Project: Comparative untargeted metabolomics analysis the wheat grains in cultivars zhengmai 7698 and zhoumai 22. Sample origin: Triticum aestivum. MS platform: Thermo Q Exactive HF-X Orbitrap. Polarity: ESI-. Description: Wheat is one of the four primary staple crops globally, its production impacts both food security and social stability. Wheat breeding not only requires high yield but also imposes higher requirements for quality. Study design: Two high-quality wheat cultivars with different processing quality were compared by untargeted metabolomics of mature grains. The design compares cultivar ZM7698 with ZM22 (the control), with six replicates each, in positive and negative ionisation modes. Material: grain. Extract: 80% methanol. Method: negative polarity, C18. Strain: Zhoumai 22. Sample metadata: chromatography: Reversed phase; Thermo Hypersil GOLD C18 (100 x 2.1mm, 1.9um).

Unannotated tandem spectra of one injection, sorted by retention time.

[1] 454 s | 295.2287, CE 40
'131.985' '460'
'159.979' '1000'
'169.124' '208'
'170.127' '151'
'183.836' '147'
'252.243' '248'
'278.220' '816'

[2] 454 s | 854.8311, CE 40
'86.100' '269'
'153.059' '245'
'300.997' '1000'
'332.996' '237'
'744.141' '271'
'818.464' '293'

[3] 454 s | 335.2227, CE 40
'75.014' '112'
'112.985' '146'
'125.024' '134'
'130.945' '131'
'221.744' '255'
'228.992' '181'
'266.990' '322'
'267.201' '530'
'274.997' '189'
'294.983' '350'
'300.989' '287'
'314.993' '582'
'335.227' '1000'

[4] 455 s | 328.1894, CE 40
'88.984' '14'
'136.113' '31'
'191.947' '17'
'232.173' '27'
'260.202' '308'
'300.982' '100'
'328.190' '1000'

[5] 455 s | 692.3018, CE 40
'112.985' '184'
'159.104' '153'
'221.979' '184'
'222.058' '192'
'244.037' '176'
'300.975' '1000'
'301.017' '418'
'586.673' '193'
'597.878' '178'

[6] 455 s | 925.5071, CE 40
'105.973' '130'
'121.843' '113'
'300.994' '1000'
'527.599' '149'
'710.489' '411'

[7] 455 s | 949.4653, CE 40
'74.992' '122'
'300.994' '1000'
'549.713' '129'
'555.653' '123'
'710.593' '261'
'710.736' '238'
'764.016' '139'
'845.534' '117'

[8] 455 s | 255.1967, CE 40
'78.958' '164'
'92.995' '104'
'140.995' '109'
'166.994' '108'
'170.988' '143'
'186.940' '360'
'194.989' '177'
'214.993' '465'
'217.169' '175'
'217.209' '136'
'219.108' '100'
'221.746' '144'
'235.002' '221'
'255.201' '1000'

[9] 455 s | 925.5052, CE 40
'216.235' '694'
'216.262' '1000'
'218.829' '212'
'300.985' '460'
'447.135' '172'
'882.072' '227'

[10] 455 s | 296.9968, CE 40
'92.927' '232'
'132.981' '268'
'149.010' '240'
'160.978' '509'
'183.012' '229'
'190.994' '177'
'197.030' '240'
'228.968' '170'
'228.992' '550'
'248.998' '236'
'256.988' '468'
'276.988' '688'
'278.222' '270'
'296.994' '1000'

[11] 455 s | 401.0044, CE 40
'77.030' '129'
'77.037' '119'
'112.985' '590'
'118.982' '116'
'180.975' '221'
'300.987' '1000'
'301.223' '130'
'325.223' '146'
'340.989' '193'
'361.005' '159'
'381.001' '224'

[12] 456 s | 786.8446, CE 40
'56.069' '151'
'72.956' '163'
'141.121' '157'
'150.118' '158'
'159.109' '199'
'300.988' '1000'
'393.328' '175'
'493.102' '206'
